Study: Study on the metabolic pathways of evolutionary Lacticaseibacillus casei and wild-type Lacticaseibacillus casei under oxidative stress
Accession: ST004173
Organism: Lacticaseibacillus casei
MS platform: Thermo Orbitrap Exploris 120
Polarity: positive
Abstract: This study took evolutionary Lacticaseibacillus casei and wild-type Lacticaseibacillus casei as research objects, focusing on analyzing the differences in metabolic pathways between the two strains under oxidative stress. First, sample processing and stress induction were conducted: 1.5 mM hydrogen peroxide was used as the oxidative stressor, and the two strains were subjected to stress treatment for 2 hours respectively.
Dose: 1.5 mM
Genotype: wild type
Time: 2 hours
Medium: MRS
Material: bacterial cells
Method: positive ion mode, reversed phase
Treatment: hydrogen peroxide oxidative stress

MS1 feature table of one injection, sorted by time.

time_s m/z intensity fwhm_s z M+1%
73 233.113 6.1e6 3 1 9
73 232.129 6.0e6 3 - -
73 205.118 4.4e6 3 - -
73 333.177 3.0e6 4 - -
74 320.145 3.0e6 3 - -
74 127.050 2.9e6 3 - -
74 219.134 2.8e6 3 - -
74 615.273 2.5e6 3 - -
74 230.113 1.4e7 3 1 10
75 290.171 7.1e6 3 1 13
75 573.251 5.3e6 4 1 32
75 383.204 5.0e6 3 - -
75 321.172 2.1e6 6 2 29
75 767.405 2.0e6 6 1 54
75 473.715 9.4e6 3 2 49
75 110.020 8.7e6 4 - -
75 222.644 2.7e6 3 2 16
75 348.177 2.7e6 3 - -
75 98.984 2.3e6 32 - -
75 100.076 1.4e7 3 - -
75 173.128 3.5e6 3 - -
75 347.193 3.3e6 3 1 14
75 284.640 2.5e6 7 2 28
75 334.180 2.1e6 4 2 37
76 384.708 1.2e7 5 1 5
76 345.250 3.9e6 3 1 23
76 542.257 3.5e6 5 1 18
76 146.081 3.5e6 3 - -
76 487.215 3.4e6 7 1 20
76 212.103 1.1e7 4 1 12
76 485.236 5.5e6 5 1 24
76 568.273 5.4e6 6 1 30
76 430.199 3.8e6 3 2 50
76 262.140 3.0e6 3 - -
76 427.709 1.1e7 6 2 46
76 246.206 5.1e6 3 1 16
76 296.033 1.1e7 3 1 11
76 264.144 4.2e6 4 - -
76 371.156 3.0e6 4 - -
76 320.182 2.8e6 3 1 22
76 187.108 2.5e6 4 - -
77 423.195 2.8e6 4 - -
77 341.182 2.4e6 3 1 32
77 255.006 2.4e6 3 - -
77 274.176 1.2e7 3 1 13
77 332.182 9.9e6 3 1 12
77 246.145 7.0e6 3 1 12
77 558.252 4.6e6 4 - -
77 300.004 2.9e6 3 - -
77 331.198 3.4e6 3 1 16
78 303.166 1.4e7 3 1 13
78 260.160 3.2e6 4 - -
78 366.178 2.0e6 3 - -
78 318.166 5.2e6 3 1 14
78 276.155 7.7e6 5 1 13
79 282.191 3.2e6 3 1 14
79 196.154 1.9e6 3 - -
79 190.107 1.1e7 4 1 11
79 173.078 3.3e6 3 - -
79 371.240 2.5e6 3 1 25
79 175.087 2.1e6 3 - -
79 151.096 8.1e6 3 1 6
80 436.690 2.6e6 6 2 38
80 361.172 3.1e6 4 - -
80 98.512 1.3e7 11 - -
80 195.123 3.6e6 4 2 21
81 357.213 5.1e6 3 1 18
81 250.166 2.3e6 3 2 32
81 306.166 6.6e6 3 1 13
81 111.020 4.2e6 46 - -
81 320.172 5.4e6 3 - -
81 317.218 2.7e6 3 1 15
81 530.257 2.3e6 4 1 24
81 214.119 2.3e6 3 - -
81 345.213 2.1e6 3 1 16
82 280.129 1.9e6 3 1 17
82 199.988 2.0e6 45 - -
82 110.020 1.1e7 24 - -
82 187.144 3.5e6 3 - -
83 348.177 2.3e6 3 1 12
83 440.225 6.7e6 6 1 21
83 630.273 3.5e6 7 - -
83 600.262 3.3e6 6 1 29
83 297.102 1.3e7 5 1 12
83 203.139 6.3e6 3 1 11
83 228.171 2.2e6 4 1 13
84 304.150 6.4e6 4 1 16
84 144.066 2.4e6 4 - -
84 98.512 1.2e7 1 - -
84 365.192 2.9e6 4 1 21
84 543.241 9.2e6 6 1 26
84 587.261 7.0e6 6 - -
84 272.124 4.1e6 6 2 29
84 423.197 3.0e6 4 - -
84 412.717 2.8e6 9 - -
85 269.113 3.4e6 3 1 12
85 263.173 2.9e6 14 - -
85 290.171 2.0e6 3 - -
85 98.512 1.3e7 3 - -
86 313.648 4.5e6 4 2 27
86 588.264 5.0e6 9 1 27
86 473.236 9.3e6 4 1 24
87 213.087 1.1e7 4 1 11
87 279.165 4.8e6 5 - -
87 195.076 3.2e6 4 1 10
87 233.113 2.6e6 3 1 13
87 393.211 2.4e6 6 2 43
87 556.320 2.0e6 5 1 29
87 290.135 1.1e7 4 1 11
87 351.176 3.2e6 4 1 13
87 359.193 2.3e6 7 - -
88 371.156 2.2e6 6 1 17
88 335.643 4.0e6 3 2 31
88 246.206 3.6e6 4 1 16
88 296.124 3.6e6 3 1 18
89 90.507 3.9e6 46 - -
89 276.155 3.3e6 4 - -
89 245.095 5.2e6 4 1 11
89 90.008 2.6e6 42 - -
89 337.161 2.2e6 3 1 17
89 214.119 2.0e6 4 2 22
90 334.161 3.8e6 3 1 14
90 98.512 1.4e7 7 - -
90 375.188 4.1e6 4 1 17
90 99.512 2.9e6 41 - -
91 294.181 2.3e6 3 - -
91 346.197 4.9e6 3 1 15
92 345.213 5.0e6 3 1 18
92 443.225 4.0e6 5 1 20
92 219.615 2.1e6 5 2 27
93 631.276 2.6e6 8 - -
93 253.118 6.0e6 3 1 13
93 256.177 1.0e7 4 1 11
94 158.961 1.0e7 47 - -
94 430.230 3.2e6 4 1 20
94 368.145 2.0e6 4 1 20
94 401.688 3.9e6 5 2 40
94 400.219 3.7e6 8 1 20
94 166.121 2.0e6 3 2 22
94 144.048 2.5e6 3 - -
95 317.182 5.0e6 4 1 16
95 334.161 3.9e6 4 - -
95 226.119 2.3e6 4 1 14
95 335.643 2.1e6 5 2 34
96 531.241 1.4e7 4 1 25
96 348.177 2.0e6 4 1 16
96 304.150 5.0e6 6 - -
97 356.685 2.3e6 7 - -
98 182.081 9.0e6 3 1 11
98 283.129 5.6e6 3 1 13
99 294.145 5.1e6 3 1 16
99 260.161 2.5e6 3 1 15
99 385.220 2.4e6 4 1 19
100 98.512 1.4e7 6 - -
100 254.648 3.7e6 4 2 19
100 305.645 1.9e6 19 - -
100 485.236 5.7e6 13 1 24
101 480.225 7.6e6 9 2 47
101 118.086 8.9e6 18 - -
101 256.177 2.2e6 4 1 14
101 332.182 2.1e6 3 - -
101 276.155 4.6e6 3 1 12
101 351.176 2.4e6 5 1 17
102 343.198 4.2e6 4 1 19
102 212.000 2.5e6 4 - -
102 318.166 2.4e6 7 - -
102 99.044 3.9e6 5 1 6
102 298.115 2.4e6 4 1 11
103 297.108 2.5e6 3 - -
103 610.284 2.6e6 24 1 33
103 98.512 1.3e7 6 - -
104 247.129 7.7e6 3 1 13
104 318.203 2.3e6 4 1 21
105 416.196 3.6e6 8 1 12
105 347.193 1.0e7 4 1 16
105 267.134 2.9e6 3 1 14
105 157.097 4.9e6 4 1 8
106 113.964 3.1e6 40 - -
107 238.124 2.3e6 4 2 22
107 199.108 5.5e6 6 1 10
108 110.020 9.5e6 11 - -
108 329.182 7.2e6 8 1 13
108 276.155 4.8e6 3 1 12
108 183.113 2.1e6 4 - -
108 345.225 2.8e6 3 - -
109 98.512 1.4e7 6 - -
109 290.171 6.2e6 4 - -
109 186.956 5.2e6 98 - -
109 297.108 2.1e6 4 - -
109 209.126 2.7e6 3 2 17
109 253.130 6.4e6 11 1 13
109 366.214 5.2e6 12 - -
109 499.252 3.2e6 6 1 26
109 286.151 2.1e6 3 1 12
109 303.167 1.9e6 3 - -
110 281.113 4.1e6 3 - -
110 282.120 3.0e6 3 1 10
110 199.113 2.7e6 3 2 19
111 568.273 2.3e6 11 - -
112 260.160 9.0e6 3 1 13
112 348.177 3.6e6 3 1 15
113 132.102 9.7e6 8 - -
113 376.102 4.4e6 5 1 14
113 304.150 2.3e6 3 - -
113 359.229 4.6e6 3 1 16
114 334.197 2.1e6 3 1 13
114 98.512 1.4e7 3 - -
114 110.020 9.9e6 4 - -
114 375.188 2.2e6 5 1 18
114 318.166 4.9e6 3 1 17
115 288.192 9.9e6 3 1 14
115 318.202 4.0e6 4 - -
115 322.174 3.1e6 7 - -
115 88.509 2.6e6 46 1 12
116 209.092 2.7e6 3 1 10
116 98.512 1.4e7 4 - -
116 320.182 8.8e6 3 1 14
116 246.145 7.5e6 3 1 11
116 332.182 6.8e6 3 1 12
116 390.187 5.5e6 3 1 16
116 334.161 3.1e6 3 1 15
116 362.192 3.2e6 4 1 20
118 310.129 1.3e7 6 1 19
118 237.637 4.4e6 2 1 22
118 556.273 2.8e6 7 - -
118 351.203 1.9e6 2 - -
118 511.251 7.3e6 7 1 32
118 290.171 4.9e6 2 1 16
118 181.097 4.1e6 4 - -
118 410.174 1.3e7 3 1 21
118 473.235 4.3e6 3 1 25
119 227.102 2.2e6 5 - -
119 131.049 1.0e7 3 1 11
119 149.060 9.6e6 4 - -
119 167.083 6.5e6 4 - -
119 167.084 6.0e6 3 - -
119 348.177 5.0e6 2 1 18
119 107.049 4.1e6 4 - -
119 550.163 3.2e6 3 1 30
119 219.134 3.0e6 3 - -
119 331.165 2.1e6 3 - -
119 304.150 2.0e6 2 - -
119 103.054 9.9e6 3 1 9
119 714.235 2.6e6 4 1 47
120 276.155 2.7e6 3 - -
120 266.011 3.6e6 5 - -
121 549.156 3.1e6 4 - -
121 318.166 5.1e6 4 - -
121 304.187 4.2e6 3 1 17
121 361.172 2.2e6 5 - -
121 98.512 9.0e6 3 - -
123 141.959 6.4e6 53 1 3
123 113.964 2.8e6 4 - -
125 98.512 1.4e7 4 - -
125 86.096 2.1e6 6 - -
126 237.087 6.9e6 4 1 13
126 141.959 5.8e6 3 - -
127 98.512 1.3e7 2 - -
127 249.619 3.2e6 8 1 5
127 290.171 5.4e6 4 1 12
127 260.161 2.5e6 5 - -
128 303.166 2.4e6 4 - -
128 120.081 8.2e6 2 - -
129 98.512 1.4e7 2 - -
129 182.985 7.3e6 90 - -
129 141.959 6.5e6 3 - -
129 90.507 3.3e6 48 - -
129 259.153 2.5e6 5 - -
131 98.512 1.4e7 3 - -
131 246.145 6.2e6 5 1 11
131 469.241 2.4e6 6 - -
131 334.161 5.5e6 4 1 13
132 203.139 2.3e6 3 1 10
132 141.959 6.1e6 3 - -
132 348.177 5.4e6 4 1 16
132 286.176 4.1e6 5 1 16
132 390.186 2.4e6 4 1 18
134 141.959 5.9e6 2 - -
134 113.964 2.9e6 40 - -
134 373.208 2.5e6 6 1 18
134 98.512 1.4e7 3 - -
134 90.008 2.6e6 42 - -
135 430.230 4.2e6 5 1 20
135 290.171 3.1e6 4 1 13
136 260.161 3.8e6 4 - -
136 141.959 5.7e6 1 - -
136 88.509 2.7e6 39 - -
137 98.512 1.4e7 1 - -
137 110.020 1.0e7 54 - -
138 224.092 3.3e6 5 1 14
138 288.192 4.7e6 4 1 14
139 332.182 4.2e6 4 1 13
140 394.699 6.1e6 9 - -
140 141.959 6.1e6 16 - -
140 334.197 3.9e6 5 1 14
140 445.241 3.3e6 4 1 24
140 395.200 2.4e6 9 1 13
141 98.512 1.4e7 5 - -
141 162.149 2.9e6 4 1 10
141 77.999 2.1e6 38 - -
141 295.129 8.7e6 4 1 16
141 233.149 2.6e6 3 1 11
141 392.097 2.0e6 10 1 14
141 143.118 5.6e6 4 1 8
141 219.134 5.3e6 4 1 11
142 86.096 2.2e6 13 - -
143 274.176 3.7e6 4 1 13
143 171.113 3.4e6 5 1 9
143 152.071 2.3e6 4 - -
143 320.182 4.6e6 4 1 15
144 311.124 4.4e6 4 1 17
145 303.166 2.1e6 4 1 15
146 318.166 7.1e6 4 1 15
146 173.128 2.6e6 5 2 20
146 318.202 2.0e6 4 1 15
146 98.512 1.3e7 7 - -
146 209.092 5.0e6 5 1 11
146 613.294 2.1e6 10 1 27
147 246.145 2.8e6 5 1 12
147 400.219 7.4e6 8 - -
149 215.103 2.2e6 4 - -
149 509.233 2.1e6 7 2 61
149 247.129 9.7e6 4 1 11
149 261.144 4.2e6 4 1 13
150 317.182 2.7e6 4 1 16
150 243.134 2.2e6 3 1 13
153 162.149 5.6e6 4 1 9
153 260.160 4.8e6 4 1 13
153 362.192 3.6e6 4 1 17
154 261.090 2.3e6 5 - -
155 240.181 1.5e7 4 1 11
155 217.105 4.3e6 4 1 8
155 290.171 7.8e6 4 1 13
156 281.107 2.0e6 4 1 15
156 220.118 5.3e6 4 1 10
158 252.642 2.2e6 4 2 24
159 276.156 2.8e6 3 - -
159 338.169 6.4e6 4 2 33
159 304.150 3.2e6 4 1 16
160 242.186 1.2e7 3 1 14
160 272.161 4.0e6 4 1 12
160 235.108 2.0e6 4 1 16
161 318.166 2.5e6 3 1 15
161 513.728 2.4e6 10 2 55
161 201.123 5.5e6 4 1 10
161 187.132 5.5e6 3 2 19
161 203.139 3.8e6 3 1 10
161 634.779 2.8e6 4 2 60
161 281.150 2.5e6 3 1 15
162 411.217 1.2e7 7 2 41
163 362.192 2.0e6 3 1 15
163 132.102 7.4e6 37 - -
163 143.118 6.5e6 3 1 10
163 310.140 3.0e6 3 1 15
163 880.363 3.0e6 6 2 98
163 288.192 2.4e6 3 1 15
164 260.161 6.7e6 3 1 12
164 171.113 3.5e6 3 1 10
164 251.150 4.1e6 3 1 14
164 471.256 2.5e6 3 1 23
165 219.129 7.1e6 3 2 21
165 233.150 5.7e6 3 1 13
165 274.176 2.3e6 3 1 15
165 697.313 2.2e6 5 - -
165 751.374 5.6e6 3 1 40
165 424.147 5.6e6 3 2 41
165 304.187 3.0e6 3 1 17
165 416.214 2.9e6 6 1 22
165 237.123 2.5e6 3 1 14
165 534.260 7.3e6 4 2 58
166 441.725 2.9e6 3 2 44
166 326.638 2.8e6 5 2 30
166 419.715 2.3e6 3 - -
166 372.206 6.6e6 3 2 37
166 517.773 3.4e6 3 2 58
167 262.152 9.5e6 3 3 37
167 223.108 9.9e6 2 1 10
167 347.193 7.5e6 2 1 13
167 392.725 5.7e6 2 2 42
167 256.149 4.8e6 3 3 36
167 505.236 4.0e6 2 2 40
167 219.134 2.9e6 2 - -
167 634.287 2.1e6 3 - -
167 351.166 2.0e6 2 - -
167 281.150 6.5e6 2 1 17
167 189.087 5.0e6 6 1 8
167 779.417 2.6e6 3 1 37
167 531.586 2.5e6 2 3 58
167 469.222 2.4e6 2 2 50
167 348.669 1.1e7 4 2 32
167 467.904 2.0e6 3 3 75
168 696.332 7.1e6 4 1 25
168 347.680 4.7e6 2 - -
168 437.203 3.5e6 2 1 21
168 440.214 1.0e7 2 2 41
168 512.247 9.9e6 3 2 48
168 246.145 8.0e6 3 1 13
168 488.177 3.7e6 2 2 54
168 180.136 2.2e6 3 - -
168 576.786 5.8e6 2 2 58
